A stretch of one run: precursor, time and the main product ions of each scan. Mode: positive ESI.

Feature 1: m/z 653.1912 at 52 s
287.0750 24
303.0934 13
312.0110 15
315.1059 39
389.1417 17
447.1484 999
448.1523 93
465.1592 114
466.1613 11
653.1917 425

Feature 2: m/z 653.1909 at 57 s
287.0741 17
315.1054 34
389.1426 11
447.1484 999
448.1517 124
465.1592 128
466.1624 16
653.1915 472

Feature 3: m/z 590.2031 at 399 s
191.0859 117
219.0809 363
245.0601 171
247.0758 148
249.0914 466
261.0915 143
263.0708 288
277.0865 382
279.1021 999
280.1054 123
291.0656 187
293.1330 110
319.1123 235
331.1125 151
345.1281 100
347.1074 526
349.1230 123
361.1230 244
365.1179 288
373.1233 215
375.1023 708
376.1059 131
377.1179 120
389.1179 193
393.1129 283
401.1180 186
407.1285 123
417.1129 374
421.1077 246
421.1438 120
433.1442 621
434.1477 134
435.1234 307
449.1392 245
453.1341 322
463.1185 112

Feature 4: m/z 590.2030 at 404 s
191.0858 117
219.0809 364
245.0601 204
247.0759 125
249.0914 457
261.0916 153
263.0707 287
277.0864 438
279.1020 999
280.1055 111
291.0659 182
319.1123 252
331.1123 158
345.1281 122
347.1074 517
349.1233 124
361.1231 215
365.1180 287
373.1234 222
375.1023 728
376.1060 119
377.1178 132
389.1178 192
391.1331 90
393.1128 270
401.1182 173
407.1281 133
417.1129 394
421.1075 264
421.1433 90
433.1442 674
434.1472 106
435.1236 342
449.1394 250
453.1339 347
463.1187 98

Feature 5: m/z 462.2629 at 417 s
101.0600 24
109.0650 20
109.1014 21
111.0806 17
113.0599 27
115.0755 23
120.9664 26
121.1015 21
123.0807 50
125.0600 16
125.0963 13
137.0963 13
141.0912 16
145.9981 20
157.0866 14
164.0087 17
169.0864 20
176.9930 13
195.0030 18
299.2590 96
300.2624 10
321.2404 11
401.2073 209
402.2112 17
407.1026 11
419.2179 999
420.2211 142
462.2603 85

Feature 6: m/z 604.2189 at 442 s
113.0599 41
123.0805 76
137.0962 45
203.0706 40
219.0656 311
219.0808 70
247.0606 99
249.0909 89
259.0609 46
261.0915 60
263.0704 40
277.0860 91
279.1021 999
280.1057 92
305.0814 339
319.1126 55
327.2899 361
347.1074 107
365.1014 345
366.1061 51
373.1230 48
375.1023 143
379.1331 53
389.1181 40
393.1127 51
401.1183 66
407.1284 63
417.1127 98
421.1435 44
425.1391 51
433.1441 137
435.1236 85
449.1398 99
463.1180 43
477.1345 162
509.1602 43

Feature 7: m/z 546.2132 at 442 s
105.0337 128
161.0600 78
189.0549 436
203.0706 56
205.1016 50
209.0964 84
219.0809 44
220.0887 255
231.0810 46
235.1122 84
245.0965 39
263.1072 324
264.1106 39
279.1021 191
291.1022 39
293.1330 77
305.1331 62
319.1488 41
321.1280 999
322.1314 142
331.1124 46
345.1285 56
347.1441 140
349.1230 209
357.1284 46
363.1387 297
364.1420 48
367.1336 81
375.1389 68
381.1493 70
389.1544 50
391.1336 118
399.1599 94
409.1443 111
451.1548 112
497.1605 130

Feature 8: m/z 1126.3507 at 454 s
191.0858 90
219.0809 377
245.0602 139
247.0759 135
249.0915 390
261.0915 193
263.0708 347
277.0865 525
279.1021 846
319.1124 138
331.1124 80
347.1074 326
349.1229 82
361.1231 176
365.1180 311
373.1234 158
375.1024 631
379.1335 94
389.1179 148
391.1335 103
393.1129 352
401.1184 150
407.1284 114
417.1130 471
421.1441 125
425.1392 134
433.1443 999
434.1476 117
435.1236 762
436.1270 86
445.1078 106
449.1391 457
461.1393 124
463.1185 409
477.1343 256
523.1397 102

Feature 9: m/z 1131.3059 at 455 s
273.0892 135
283.0583 999
284.0616 52
324.0849 21
345.1106 96
505.1635 19
533.1581 128
534.1611 16
577.1483 902
578.1516 124
618.1747 21

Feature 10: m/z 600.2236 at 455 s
123.0806 152
155.0112 245
191.0862 136
192.0893 107
219.0811 370
220.0844 175
221.0875 122
245.0608 137
249.0916 291
250.0949 257
263.0704 185
278.0894 106
279.1025 409
280.1064 232
281.1080 192
282.1115 111
319.1120 143
320.1154 127
339.2902 999
340.2937 426
347.1078 299
348.1104 257
361.1228 111
373.1219 131
374.1263 132
375.1037 337
376.1064 137
377.1086 156
378.1114 191
389.1180 109
393.1129 130
417.1130 131
418.1154 109
433.1446 296
435.1505 130
436.1542 142

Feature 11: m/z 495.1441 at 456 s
101.0601 14
107.0858 15
109.0650 12
109.1014 24
111.0807 15
113.0599 18
115.0756 15
121.1015 22
123.0807 36
124.0160 14
125.0963 13
135.1171 17
137.0963 14
155.0107 73
198.0530 18
279.2693 43
287.0708 24
293.1333 108
303.1175 12
319.1120 51
322.3111 62
323.3143 30
331.1128 15
337.1229 21
347.1076 125
348.1111 16
353.3059 999
354.3093 507
355.3126 19
361.1232 39
365.1180 61
366.1220 16
375.1031 39
389.1178 29
417.1128 30
435.1251 30

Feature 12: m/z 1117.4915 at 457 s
179.0683 34
363.2669 28
407.2566 66
519.3456 330
520.3489 49
563.3358 999
564.3392 164

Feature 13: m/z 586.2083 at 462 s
105.0338 92
191.0859 224
219.0810 634
235.0758 164
245.0603 364
247.0760 198
249.0916 820
250.0949 90
261.0916 213
263.0709 449
277.0866 555
279.1022 999
280.1055 115
303.1173 94
319.1125 199
327.2898 107
331.1125 108
347.1074 328
349.1233 97
359.1440 115
375.1024 349
375.1382 134
385.1237 128
387.1388 298
393.1131 94
403.1338 319
413.1179 116
415.1338 170
431.1287 639
432.1322 115
447.1601 476
448.1634 100
449.1393 305
459.1236 148
463.1551 155
477.1344 165

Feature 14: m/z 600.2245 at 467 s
105.0338 92
133.0863 129
183.0809 76
191.0860 258
201.0915 79
219.0811 458
235.0759 111
243.1175 57
245.0603 262
247.0760 159
249.0917 575
261.0916 172
263.0710 337
277.0867 433
279.1023 999
280.1056 118
293.1334 92
315.0657 56
319.1124 52
347.1074 130
375.1027 106
377.1181 89
387.1027 121
399.1393 80
401.1548 110
417.1495 92
427.1340 55
429.1495 88
445.1447 222
457.1453 63
461.1758 167
463.1549 85
473.1397 109
477.1711 60
491.1505 73
505.1661 214

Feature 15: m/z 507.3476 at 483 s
105.0700 233
107.0859 428
109.0651 205
109.1015 499
113.0600 334
119.0857 242
121.0650 187
121.1014 577
123.0418 199
123.0808 404
123.1171 490
133.1016 573
135.1170 364
137.0963 201
145.1014 179
147.1171 371
149.1329 220
151.1121 362
159.1172 371
161.0966 408
161.1327 209
171.1172 211
173.1330 565
179.1070 999
185.1329 534
187.1484 230
189.1278 522
199.1481 263
207.1382 203
215.1799 214
227.1433 539
239.1799 197
241.1590 200
281.1908 357
489.3391 326
507.3511 670

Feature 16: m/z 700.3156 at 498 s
123.0419 11
659.2889 999
660.2921 214
700.3154 167

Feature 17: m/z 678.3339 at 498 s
337.0244 27
393.0872 49
469.1190 39
525.1813 382
526.1843 62
537.4888 158
538.4929 17
581.2443 999
582.2476 189
637.3069 194
638.3102 48

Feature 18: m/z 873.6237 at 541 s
193.9093 10
313.8753 12
313.8911 11
313.9083 16
313.9268 15
313.9465 14
315.1570 28
329.1737 11
441.2986 962
442.3025 107
455.3141 999
456.3180 137
482.3249 19
496.3396 32

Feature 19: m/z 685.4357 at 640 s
114.0099 32
123.0421 211
137.0576 101
181.0837 98
193.0840 51
195.0992 52
197.0785 42
209.0782 47
237.1100 68
253.1047 42
255.1200 32
267.1203 66
314.0020 44
489.4629 31
494.3840 33
550.7145 37
607.1553 33
628.7715 37
639.4506 32
685.4369 999

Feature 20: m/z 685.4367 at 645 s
103.0132 19
120.9664 136
123.0418 75
132.9872 17
137.0575 46
158.9644 47
164.0087 288
175.0931 13
179.0682 25
179.1044 12
181.0842 30
193.0840 28
195.0996 30
197.0786 26
209.0790 50
211.0949 19
223.0944 13
226.9519 240
237.1095 23
240.9679 57
253.1044 17
253.1422 20
267.1213 26
295.1528 15
307.1512 13
323.1481 13
369.1887 19
397.1837 15
523.4733 191
537.4892 13
538.4929 12
545.4551 222
563.4623 15
587.5067 14
643.4319 75
685.4373 999

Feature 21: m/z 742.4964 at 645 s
120.9664 221
123.0416 53
137.0579 18
145.9980 28
158.9645 61
164.0087 416
181.0836 19
214.9688 20
226.9518 115
240.9676 31
266.9832 18
267.1210 19
317.2466 20
320.8638 22
331.2616 209
332.2652 21
334.8813 25
345.2760 75
415.2245 19
427.2228 149
431.2177 29
441.2388 51
449.2274 24
579.4980 185
579.5367 134
580.5022 28
580.5424 23
587.4653 43
601.4793 539
601.5197 109
602.4843 142
619.4910 59
685.4440 69
699.4581 999
700.4614 253
742.4987 146

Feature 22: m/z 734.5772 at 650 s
109.1015 80
111.1170 44
121.1014 12
123.0419 16
123.1172 42
125.1328 16
137.1328 25
151.1485 20
233.2270 15
239.2374 51
251.2374 25
263.2744 10
282.2802 29
313.2740 16
325.2741 25
355.3215 16
579.4984 242
579.5374 49
580.5029 75
580.5430 12
592.5394 47
593.5518 999
594.5554 243
712.1490 12

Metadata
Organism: Streptomyces sp.
Acquired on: Q Exactive
Study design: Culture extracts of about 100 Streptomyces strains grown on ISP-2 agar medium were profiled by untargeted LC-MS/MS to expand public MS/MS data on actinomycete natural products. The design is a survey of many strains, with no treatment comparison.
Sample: time: 14 days; medium: ISP-2 agar; material: culture extract; method: C18 reversed phase, positive mode DDA, Q Exactive; extract: methanol
Study: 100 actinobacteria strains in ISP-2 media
